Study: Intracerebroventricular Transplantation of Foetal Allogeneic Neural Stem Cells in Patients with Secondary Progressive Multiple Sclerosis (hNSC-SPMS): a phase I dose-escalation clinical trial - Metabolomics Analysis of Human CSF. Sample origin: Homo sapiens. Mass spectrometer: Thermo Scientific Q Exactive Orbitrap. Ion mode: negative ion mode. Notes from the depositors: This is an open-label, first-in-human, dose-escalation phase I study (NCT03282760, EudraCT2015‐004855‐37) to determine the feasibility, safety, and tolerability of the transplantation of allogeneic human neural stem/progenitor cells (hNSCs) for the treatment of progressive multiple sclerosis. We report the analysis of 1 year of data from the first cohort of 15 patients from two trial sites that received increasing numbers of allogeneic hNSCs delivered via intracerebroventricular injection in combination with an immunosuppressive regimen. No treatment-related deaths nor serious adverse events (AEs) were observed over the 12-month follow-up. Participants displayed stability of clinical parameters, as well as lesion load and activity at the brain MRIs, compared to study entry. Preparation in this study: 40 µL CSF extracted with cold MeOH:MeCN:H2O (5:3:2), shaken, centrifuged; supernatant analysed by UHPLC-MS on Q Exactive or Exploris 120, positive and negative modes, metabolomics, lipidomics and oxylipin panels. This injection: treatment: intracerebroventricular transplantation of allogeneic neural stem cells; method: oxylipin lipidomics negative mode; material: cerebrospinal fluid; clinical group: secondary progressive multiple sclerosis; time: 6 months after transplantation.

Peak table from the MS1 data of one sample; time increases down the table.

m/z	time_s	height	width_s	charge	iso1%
277.0335	219	2.2e4	4	-	-
167.0192	219	1.7e5	3	-	-
286.0647	219	5.9e4	2	-	-
275.0365	219	4.8e4	3	-	-
287.0619	219	4.5e4	3	-	-
251.1288	219	3.3e4	2	-	-
533.0382	219	2.9e4	2	1	50
249.1531	219	2.7e4	12	-	-
168.0187	219	2.0e4	1	-	-
195.1384	219	3.1e5	3	1	16
239.1285	219	1.9e5	3	1	19
225.1126	219	5.7e4	3	-	-
307.1167	219	3.5e4	3	-	-
583.2566	220	2.8e4	2	-	-
269.1312	221	1.6e5	4	1	19
241.1807	221	6.3e4	54	-	-
311.0631	221	3.2e4	4	-	-
223.3743	221	1.1e5	6	-	-
239.4438	221	5.5e4	7	-	-
451.0226	221	4.1e4	2	1	38
222.6792	222	1.1e5	1	-	-
238.6725	222	5.5e4	1	-	-
448.3071	222	2.7e4	1	-	-
501.2048	222	4.9e4	6	1	37
243.1238	222	2.0e4	28	-	-
273.1708	222	4.4e4	6	-	-
309.1706	223	3.8e4	6	-	-
346.1773	223	2.7e4	1	-	-
329.2335	224	1.6e5	3	1	17
315.1369	224	1.3e5	3	-	-
422.1904	224	1.2e5	63	1	22
558.1192	224	9.8e4	3	1	28
301.0057	224	7.8e4	4	-	-
503.2288	224	6.7e4	2	-	-
551.1475	224	5.8e4	25	-	-
323.2204	224	4.2e4	2	-	-
626.1074	224	2.7e4	2	-	-
301.0231	224	2.9e5	2	-	-
367.0292	224	2.5e5	2	1	24
241.0023	224	1.1e5	2	-	-
282.9947	224	1.0e5	3	-	-
259.0130	224	7.7e4	2	-	-
421.0844	224	7.2e4	2	-	-
376.0243	224	6.5e4	2	-	-
243.0177	224	5.6e4	1	-	-
284.9743	224	4.9e4	2	-	-
283.2644	224	4.6e4	55	-	-
302.0226	224	3.8e4	3	-	-
315.0214	224	2.1e4	3	-	-
669.4379	224	2.1e4	2	-	-
241.1191	224	2.0e4	33	-	-
269.1761	224	2.0e4	29	-	-
283.1105	224	1.4e5	3	1	17
315.0580	224	1.2e5	3	-	-
227.1650	224	7.0e4	43	-	-
411.1581	224	5.5e4	40	1	33
358.0134	224	5.2e4	3	-	-
573.3647	224	4.9e4	3	-	-
353.0311	224	4.8e4	4	-	-
208.9757	224	3.8e4	4	-	-
405.0893	224	3.6e4	2	-	-
345.2282	224	2.8e4	3	-	-
361.0635	224	2.8e4	2	-	-
317.0546	224	2.1e4	2	-	-
316.0572	224	2.1e4	3	-	-
236.1051	225	1.9e5	2	1	18
221.1543	225	1.5e5	2	1	17
351.0345	225	1.0e5	4	-	-
361.1633	225	9.7e4	2	1	16
220.1464	225	3.7e4	2	-	-
311.0629	225	3.3e4	3	-	-
279.1271	225	1.9e4	2	-	-
309.0835	225	4.0e4	4	-	-
127.0387	225	2.9e4	9	-	-
431.2290	225	3.0e4	3	-	-
705.3285	226	3.0e5	2	1	39
237.0437	226	7.5e4	3	-	-
695.2997	226	3.2e4	2	-	-
257.1757	226	2.8e5	3	1	16
279.1579	226	5.1e4	2	-	-
467.2647	226	4.4e4	2	-	-
253.0751	226	4.2e4	3	-	-
331.2492	226	2.1e4	2	-	-
445.2961	227	8.3e4	2	1	31
315.1811	227	4.2e4	4	-	-
439.1527	227	3.2e4	15	-	-
393.2284	227	3.0e4	2	-	-
343.2125	228	8.7e4	2	-	-
431.2189	228	3.8e4	2	-	-
223.3750	228	1.0e5	5	-	-
222.6836	228	5.6e4	3	-	-
239.4448	228	5.2e4	4	-	-
238.6772	228	2.8e4	7	-	-
400.1799	228	2.0e4	2	-	-
115.9194	229	3.0e5	33	-	-
285.1343	229	1.4e5	3	1	18
431.2649	229	3.1e4	2	-	-
341.2333	229	2.5e4	6	-	-
116.9196	229	4.4e4	36	-	-
211.0606	229	3.6e4	2	-	-
327.1637	229	2.7e4	3	-	-
353.1221	229	2.1e4	2	-	-
449.3273	230	2.9e4	2	-	-
375.0246	230	2.5e5	2	1	29
315.1369	230	3.6e4	3	-	-
411.0010	230	2.5e4	2	-	-
425.0536	230	8.8e4	2	-	-
365.0344	230	5.1e4	2	-	-
427.0500	230	4.5e4	2	-	-
761.3548	230	2.5e4	5	-	-
299.1863	230	2.5e4	4	-	-
300.0440	230	1.9e4	6	-	-
168.0188	231	2.8e5	2	1	9
209.0666	231	2.4e5	3	-	-
431.0326	231	2.2e5	3	1	31
150.9877	231	2.0e5	2	-	-
243.1964	231	1.1e5	2	1	16
390.0767	231	8.0e4	3	-	-
211.0458	231	7.9e4	2	-	-
384.9498	231	6.2e4	3	1	24
391.0729	231	5.7e4	3	-	-
381.9502	231	5.6e4	3	-	-
475.1974	231	5.3e4	2	-	-
329.0914	231	5.3e4	3	-	-
323.1842	231	5.0e4	3	-	-
378.9512	231	3.8e4	3	-	-
449.0434	231	3.7e4	3	-	-
353.0406	231	3.6e4	3	-	-
213.0252	231	3.3e4	3	-	-
380.9489	231	3.2e4	3	-	-
256.2360	231	3.1e4	10	-	-
319.0335	231	2.7e4	3	-	-
214.1526	231	2.6e4	9	-	-
400.9446	231	2.2e4	1	-	-
151.9874	231	2.2e4	1	-	-
157.1224	231	2.1e4	5	-	-
237.1495	231	1.9e4	8	-	-
195.0144	231	2.5e5	2	-	-
483.9982	231	1.9e5	3	1	26
224.0321	231	1.2e5	2	-	-
137.0264	231	1.1e5	3	-	-
275.0365	231	9.8e4	3	-	-
387.9882	231	6.6e4	2	-	-
382.9490	231	4.8e4	3	-	-
277.0334	231	4.4e4	3	-	-
495.2634	231	4.3e4	2	-	-
289.0589	231	3.9e4	2	-	-
495.2996	231	3.7e4	3	-	-
196.0139	231	3.5e4	2	-	-
383.9500	231	3.3e4	3	-	-
241.2169	231	2.7e4	5	-	-
285.5663	231	2.6e4	3	-	-
152.9671	231	2.5e4	2	-	-
210.0659	231	2.5e4	3	-	-
436.0827	231	2.5e4	3	-	-
168.9984	231	2.0e4	1	-	-
450.0438	231	2.0e4	1	-	-
333.1380	231	2.6e5	2	1	15
103.0386	231	1.7e5	43	-	-
384.9902	231	6.5e4	3	1	22
361.0633	232	2.9e5	3	1	25
316.0569	232	2.8e5	2	-	-
317.0542	232	1.9e5	2	1	14
351.0345	232	7.9e4	3	1	20
267.1239	232	5.4e4	2	-	-
225.1493	232	3.1e4	13	-	-
327.2178	232	2.5e4	9	-	-
253.1810	232	2.3e4	6	-	-
243.0178	232	3.1e4	3	-	-
447.0642	233	1.6e5	6	1	39
387.2864	233	1.3e5	2	1	23
585.2861	233	2.2e4	4	-	-
241.1443	233	8.8e4	5	-	-
197.1540	233	3.9e4	3	-	-
238.6766	233	2.2e4	4	-	-
573.3647	233	2.0e4	5	-	-
357.0140	234	2.6e5	3	1	29
375.0245	234	2.5e5	3	1	29
431.1839	234	2.1e5	2	1	20
211.0605	234	9.1e4	2	-	-
386.2914	234	4.3e4	2	-	-
393.1051	234	3.2e4	2	-	-
353.1220	234	2.1e4	3	-	-
311.0630	234	6.2e4	2	-	-
418.3176	234	3.4e4	1	-	-
343.0527	234	3.4e4	4	-	-
302.0048	235	2.6e5	2	-	-
427.0324	235	1.8e5	2	1	26
303.0024	235	1.7e5	2	-	-
437.0614	235	1.2e5	2	1	26
368.9932	235	1.1e5	2	-	-
228.9658	235	8.1e4	2	-	-
481.0877	235	4.6e4	2	-	-
249.9781	235	3.9e4	8	-	-
271.0130	235	3.4e4	2	-	-
347.0111	235	3.2e4	2	-	-
444.9956	235	2.9e4	1	-	-
304.0021	235	2.8e4	3	-	-
445.9940	235	2.3e4	1	-	-
159.0084	235	2.2e4	1	-	-
150.9877	235	1.9e5	3	-	-
150.0080	235	1.7e5	4	-	-
150.0118	235	5.6e4	3	-	-
235.0072	235	5.3e4	3	-	-
249.1492	235	3.8e4	2	-	-
501.0517	235	3.6e4	5	-	-
355.0348	235	2.3e4	5	-	-
477.9644	235	2.1e4	1	-	-
151.9874	235	2.0e4	2	-	-
370.3259	235	2.0e4	2	-	-
375.0599	236	1.1e5	3	1	17
429.0475	236	4.7e4	3	-	-
449.0617	236	4.1e4	6	1	28
417.0717	236	3.0e4	5	-	-
160.9726	236	2.9e4	47	-	-
431.0327	236	2.6e5	3	1	36
283.1552	236	1.2e5	2	-	-
224.0321	236	1.1e5	2	-	-
435.0821	236	9.6e4	2	1	32
479.1083	236	8.3e4	2	1	32
371.8136	236	3.0e4	2	-	-
282.9947	236	1.1e5	4	-	-
302.0219	236	8.2e4	2	-	-
335.0032	236	7.5e4	2	-	-
229.1441	236	6.8e4	4	-	-
337.0002	236	3.5e4	2	-	-
303.0200	236	2.6e4	2	-	-
311.1862	236	2.3e4	2	-	-
527.0205	237	2.4e5	2	1	40
271.1915	237	1.2e5	2	1	18
266.1035	237	9.6e4	2	-	-
436.9697	237	7.1e4	3	1	31
562.9974	237	3.0e4	3	-	-
595.0080	237	2.3e4	2	-	-
573.0267	237	2.2e4	2	-	-
450.0435	237	2.3e4	7	-	-
283.1916	237	5.1e4	4	-	-
507.2236	237	3.0e4	2	-	-
291.0159	238	1.5e5	2	-	-
233.0280	238	1.0e5	2	-	-
421.0301	238	9.4e4	3	1	35
320.1901	238	6.6e4	2	-	-
391.2703	238	4.4e4	8	1	27
292.0151	238	2.2e4	2	-	-
270.2154	239	3.3e4	6	-	-
411.0009	239	2.3e4	8	-	-
127.0385	239	2.1e4	5	-	-
285.2072	239	2.3e5	3	1	16
307.1901	239	4.5e4	3	-	-
284.9744	240	4.4e4	3	-	-
447.3116	241	8.8e4	3	-	-
345.0682	241	1.4e5	2	-	-
501.0514	241	7.3e4	2	1	36
226.0066	241	6.2e4	3	-	-
367.0139	241	6.0e4	2	-	-
493.0693	241	4.9e4	2	-	-
257.2123	241	4.7e4	13	-	-
433.0119	241	3.2e4	3	-	-
127.0388	241	2.8e4	4	-	-
413.0028	241	7.4e4	3	-	-
458.0009	241	6.7e4	4	1	39
281.0156	241	4.6e4	2	-	-
455.9689	241	3.4e4	3	-	-
232.9975	241	3.0e4	3	-	-
224.0313	242	2.5e5	2	-	-
558.0170	242	2.2e5	3	1	33
317.0546	242	2.1e5	2	1	21
381.0535	242	2.0e5	3	1	26
296.5112	242	2.0e5	3	-	-
416.0017	242	1.4e5	3	1	25
680.0757	242	1.3e5	2	1	62
687.3177	242	1.1e5	4	1	47
138.0259	242	9.7e4	3	-	-
239.0228	242	9.5e4	2	-	-
159.0084	242	8.6e4	3	-	-
353.0490	242	6.4e4	2	-	-
314.4903	242	5.2e4	3	-	-
264.9833	242	5.0e4	2	-	-
343.0527	242	4.9e4	2	-	-
297.5091	242	4.2e4	2	-	-
457.9686	242	3.4e4	2	-	-
579.9991	242	3.3e4	2	-	-
415.0029	242	3.3e4	4	-	-
403.0485	242	3.1e4	2	-	-
455.9854	242	3.0e4	3	-	-
429.0475	242	2.8e4	3	-	-
482.9906	242	2.8e4	3	-	-
413.1543	242	2.7e4	4	-	-
683.1731	242	2.6e4	4	-	-
267.1970	242	2.5e4	5	-	-
454.9679	242	2.4e4	2	-	-
157.1223	242	2.1e4	6	-	-
122.0347	242	2.1e4	16	-	-
194.0485	242	2.0e4	4	-	-
316.0575	242	2.4e5	3	-	-
133.0678	242	1.7e5	3	-	-
313.4953	242	8.2e4	3	-	-
277.1443	242	5.5e4	3	-	-
744.1405	242	3.5e4	8	-	-
403.1102	242	3.2e4	3	-	-
456.9682	242	2.8e4	3	-	-
361.0628	242	2.7e4	2	-	-
325.2383	242	2.6e4	4	-	-
107.0237	242	2.5e4	23	-	-
452.9705	242	2.4e4	3	-	-
143.0338	242	2.2e4	6	-	-
222.1243	242	2.1e4	7	-	-
132.0443	242	2.1e4	3	-	-
295.1374	242	2.0e4	5	-	-
483.9905	242	2.0e4	1	-	-
297.5804	242	2.2e5	2	1	19
312.5069	242	1.9e5	2	-	-
451.0227	242	1.2e5	2	1	30
296.5185	242	1.1e5	3	-	-
240.0635	242	9.0e4	4	-	-
435.2958	242	6.5e4	2	-	-
458.9682	242	4.9e4	3	-	-
287.2225	242	4.1e4	3	-	-
151.0784	242	3.5e4	1	-	-
299.2584	242	3.5e4	3	-	-
379.2691	242	2.4e4	3	-	-
223.3748	243	6.5e4	4	-	-
201.1490	243	4.7e4	4	-	-
525.0411	243	3.9e4	1	-	-
427.2851	243	3.3e4	1	-	-
239.4444	243	3.1e4	5	-	-
427.0322	243	2.6e4	3	-	-
414.0036	243	2.4e4	3	-	-
222.6792	243	6.4e4	3	-	-
238.6728	243	2.9e4	5	-	-
259.1188	243	2.5e4	2	-	-
293.1762	243	2.2e4	3	-	-
227.1284	243	2.1e4	13	-	-
495.0488	244	2.5e5	2	1	36
449.0432	244	1.6e5	2	1	27
485.0196	244	4.1e4	2	-	-
132.9222	244	2.1e4	20	-	-
157.0496	244	2.0e4	20	-	-
385.0813	244	2.5e4	2	-	-
487.0172	244	2.2e4	2	-	-
195.1133	244	2.0e4	20	-	-
541.0365	244	2.4e4	2	-	-
393.1045	245	2.3e4	4	-	-
447.2752	245	1.9e4	2	-	-
500.0903	245	2.6e4	14	-	-
130.9824	245	2.4e4	19	-	-
105.0444	245	2.4e4	20	-	-
215.1648	246	9.4e4	5	-	-
277.1809	246	6.7e4	2	-	-
371.2441	246	4.8e4	2	-	-
315.1810	246	4.5e4	2	-	-
425.0534	246	1.1e5	4	1	32
569.1713	246	9.3e4	2	1	30
365.0347	246	2.4e4	3	-	-
302.0053	246	2.0e4	4	-	-
239.1650	246	2.0e4	4	-	-
301.0232	247	2.7e5	4	-	-
431.0327	247	2.0e5	4	1	33
419.0509	247	1.3e5	2	1	32
315.0216	247	9.3e4	3	-	-
302.0229	247	3.7e4	4	-	-
367.0140	247	3.6e4	4	-	-
307.1894	247	2.4e4	5	-	-
309.2070	247	1.9e4	4	-	-
285.2072	247	1.5e5	3	1	18
747.3755	247	8.1e4	4	1	60
247.1701	247	5.7e4	2	-	-
333.2076	247	2.6e4	2	-	-
329.0735	247	4.0e4	2	-	-
391.2855	248	7.7e4	2	1	25
525.0413	248	6.4e4	2	1	46
434.9909	248	2.9e4	2	-	-
431.3172	248	4.5e4	4	1	36
300.2181	248	3.8e4	4	-	-
477.3226	248	2.4e4	3	-	-
283.2281	248	2.2e4	18	-	-
393.1510	249	6.2e4	2	-	-
315.1345	249	3.1e4	2	-	-
387.1340	249	2.2e4	2	-	-
429.3009	249	2.7e5	2	1	30
475.3065	249	7.3e4	3	1	36
497.2889	249	4.6e4	3	1	31
465.2775	249	2.0e4	2	-	-
277.1445	249	7.5e4	2	1	16
575.0702	250	2.3e4	3	-	-
387.2389	250	7.0e4	2	-	-
311.0630	250	4.2e4	6	-	-
303.9886	250	4.2e4	20	-	-
507.0283	250	3.9e4	3	1	23
530.0495	250	3.4e4	2	-	-
489.0169	250	2.4e4	2	-	-
479.2835	250	2.3e4	4	-	-
376.0244	250	2.0e4	4	-	-
513.0592	251	2.9e5	2	1	39
304.9643	251	2.2e5	2	-	-
423.0094	251	2.0e5	2	1	30
232.9244	251	1.0e5	2	-	-
495.0490	251	8.5e4	2	1	40
557.0856	251	6.6e4	2	1	40
315.0216	251	6.4e4	2	-	-
